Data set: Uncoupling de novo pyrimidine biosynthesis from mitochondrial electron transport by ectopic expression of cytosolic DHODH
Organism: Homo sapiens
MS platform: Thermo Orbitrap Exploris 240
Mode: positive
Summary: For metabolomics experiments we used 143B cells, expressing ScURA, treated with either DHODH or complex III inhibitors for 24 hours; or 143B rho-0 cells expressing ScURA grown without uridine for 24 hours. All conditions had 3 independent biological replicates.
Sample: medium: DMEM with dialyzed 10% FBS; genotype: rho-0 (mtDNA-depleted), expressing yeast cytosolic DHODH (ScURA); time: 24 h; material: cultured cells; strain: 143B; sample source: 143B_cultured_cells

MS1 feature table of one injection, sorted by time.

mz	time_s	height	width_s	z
337.109	450	1.8e5	5	-
147.100	450	1.7e5	7	-
637.157	450	1.3e5	5	-
797.227	450	8.0e4	5	-
151.048	451	4.4e5	10	-
315.128	451	3.7e5	8	-
310.129	451	1.6e5	8	-
90.091	451	1.4e5	9	-
477.162	451	1.4e5	9	-
389.205	451	1.2e5	12	-
338.160	452	3.9e5	8	-
147.085	452	3.4e5	6	-
226.928	452	2.7e5	6	-
251.070	452	2.3e5	8	-
371.047	452	1.7e5	7	-
263.197	452	1.3e5	10	-
687.101	452	1.3e5	9	-
358.164	453	1.1e6	11	-
147.051	453	4.2e5	5	-
246.145	453	2.7e5	7	-
241.216	453	1.6e5	8	-
370.234	453	1.3e5	5	-
306.264	453	1.2e5	14	-
269.247	453	7.7e4	9	-
195.123	454	8.9e5	15	-
147.086	454	5.0e5	11	-
147.065	454	4.1e5	8	-
152.032	454	4.0e5	10	-
147.089	454	3.4e5	9	-
185.032	454	2.8e5	14	-
335.279	454	1.4e5	8	-
686.099	455	5.6e5	9	-
171.076	455	5.6e5	13	-
495.134	455	4.1e5	7	-
246.181	455	1.8e5	14	-
198.124	455	1.3e5	7	-
326.182	455	1.3e5	12	-
73.791	456	4.6e5	6	-
226.925	456	4.5e5	16	-
349.065	456	3.8e5	10	-
118.065	456	3.7e5	7	-
304.175	456	2.4e5	9	-
351.061	456	2.2e5	7	-
795.212	456	2.1e5	12	-
497.130	456	1.6e5	6	-
272.259	456	1.3e5	8	-
131.047	457	3.6e5	12	-
244.023	457	3.6e5	9	-
345.186	457	3.1e5	14	-
80.049	457	2.8e5	12	-
196.080	457	1.8e5	42	-
761.588	457	1.5e5	4	-
667.123	457	1.0e5	7	-
130.053	458	7.9e5	9	-
147.069	458	7.8e5	6	-
69.070	458	6.5e5	12	-
147.100	458	3.1e5	9	-
510.080	458	1.9e5	7	-
542.068	458	1.8e5	13	-
407.250	458	1.6e5	6	-
75.032	458	1.3e5	7	-
325.179	459	6.9e5	16	-
147.071	459	6.9e5	17	-
172.097	459	2.8e5	7	-
454.160	459	2.3e5	14	-
189.126	459	1.9e5	7	-
147.057	459	1.6e5	11	-
147.168	459	1.3e5	10	-
73.902	459	1.2e5	9	-
332.562	460	1.0e6	13	2
278.171	460	6.9e5	10	-
79.054	460	6.6e5	8	-
147.083	460	4.6e5	14	-
130.055	460	2.9e5	12	-
215.139	460	2.7e5	10	-
67.054	460	1.6e5	10	-
786.601	460	1.4e5	40	-
276.144	460	1.3e5	7	-
496.207	460	1.0e5	7	-
97.065	460	8.4e5	11	-
118.065	460	5.0e5	7	-
147.084	460	4.1e5	13	-
147.052	460	3.4e5	9	-
73.065	460	3.3e5	7	-
77.023	460	2.7e5	7	-
168.123	460	1.9e5	32	-
428.037	460	1.3e5	5	-
132.097	461	9.1e5	7	-
132.095	461	5.6e5	10	-
147.068	461	4.0e5	13	-
226.928	461	2.9e5	9	-
268.139	461	2.8e5	12	-
130.056	461	1.6e5	4	-
439.186	462	3.5e5	10	-
204.128	462	2.2e5	8	-
306.202	462	1.6e5	10	-
220.082	462	9.6e4	14	-
291.065	463	1.9e5	11	-
329.005	463	1.9e5	7	-
136.062	463	1.4e5	18	-
132.106	464	5.5e5	17	-
308.114	464	1.5e5	7	-
297.243	464	1.3e5	6	-
673.091	464	8.6e4	8	-
179.048	465	8.8e5	12	-
184.068	465	5.7e5	5	-
310.128	465	3.6e5	9	-
364.011	465	3.0e5	12	-
146.980	465	1.9e5	10	-
373.197	465	1.6e5	9	-
309.089	466	1.1e6	12	-
306.075	466	5.7e5	11	-
144.982	466	4.8e5	8	-
77.023	466	4.5e5	9	-
76.021	466	4.1e5	12	-
332.069	466	3.0e5	15	-
68.353	466	2.4e5	11	-
366.006	466	1.6e5	6	-
227.201	466	1.6e5	16	-
196.080	466	1.5e5	11	-
162.022	466	1.4e5	13	-
245.059	466	1.4e5	9	-
163.133	466	1.3e5	6	-
290.080	466	1.3e5	9	-
336.274	466	1.2e5	12	-
217.107	466	1.1e5	9	-
342.166	466	1.1e5	8	-
312.165	466	1.0e5	10	-
311.084	466	8.1e4	4	-
360.150	467	9.5e5	10	1
177.033	467	2.9e5	11	-
798.242	467	2.0e5	12	-
474.218	467	1.5e5	9	-
225.196	467	1.4e5	13	-
323.102	467	1.2e5	10	-
378.285	467	1.2e5	11	-
132.123	467	8.2e4	6	-
195.123	468	6.6e5	5	-
233.059	468	4.5e5	11	-
308.107	468	3.8e5	7	-
134.045	468	1.3e5	7	-
145.049	468	8.2e4	6	-
171.138	468	6.8e4	7	-
172.060	469	1.0e6	8	-
519.179	469	9.6e5	13	1
233.077	469	2.4e5	7	-
148.056	469	2.3e5	3	-
212.053	469	2.2e5	6	-
148.083	469	1.9e5	8	-
671.095	469	1.5e5	12	-
325.113	469	1.5e5	8	-
235.129	469	1.3e5	8	-
276.155	469	1.3e5	6	-
335.279	469	1.3e5	7	-
69.033	469	1.1e5	6	-
630.186	469	1.1e5	7	-
100.039	469	1.0e5	9	-
176.971	469	8.4e4	6	-
787.604	469	8.1e4	6	-
86.060	470	1.1e6	9	-
190.107	470	9.7e5	19	-
272.172	470	4.2e5	14	-
308.071	470	2.4e5	10	-
351.188	470	2.0e5	8	-
541.161	470	1.2e5	12	-
650.207	470	1.0e5	6	-
345.084	470	1.0e5	6	-
304.114	470	8.5e4	6	-
399.145	470	8.5e4	10	-
95.060	470	7.6e4	12	-
171.149	471	6.6e5	426	-
244.166	471	6.5e5	17	-
346.047	471	5.5e5	14	-
194.117	471	3.0e5	12	-
659.139	471	2.2e5	7	-
315.159	471	1.2e5	6	-
299.258	471	1.1e5	11	-
156.991	471	1.1e5	8	-
684.203	471	9.4e4	11	-
523.147	472	7.4e5	7	1
365.106	472	4.9e5	8	-
101.060	472	4.8e5	7	-
284.171	472	3.8e5	413	-
133.061	472	3.4e5	11	-
869.610	472	2.4e5	9	-
490.177	472	2.1e5	8	-
85.028	472	1.1e5	9	-
228.196	472	9.7e4	9	-
98.984	472	7.6e4	6	-
227.114	472	6.3e5	9	-
352.055	472	1.7e5	6	-
169.058	473	3.6e5	7	-
148.073	473	3.3e5	9	-
545.129	473	3.1e5	6	-
351.033	473	3.0e5	7	-
234.077	473	2.6e5	7	-
535.121	473	1.9e5	7	-
431.119	473	1.7e5	6	-
706.213	473	1.6e5	6	-
203.139	473	1.5e5	9	-
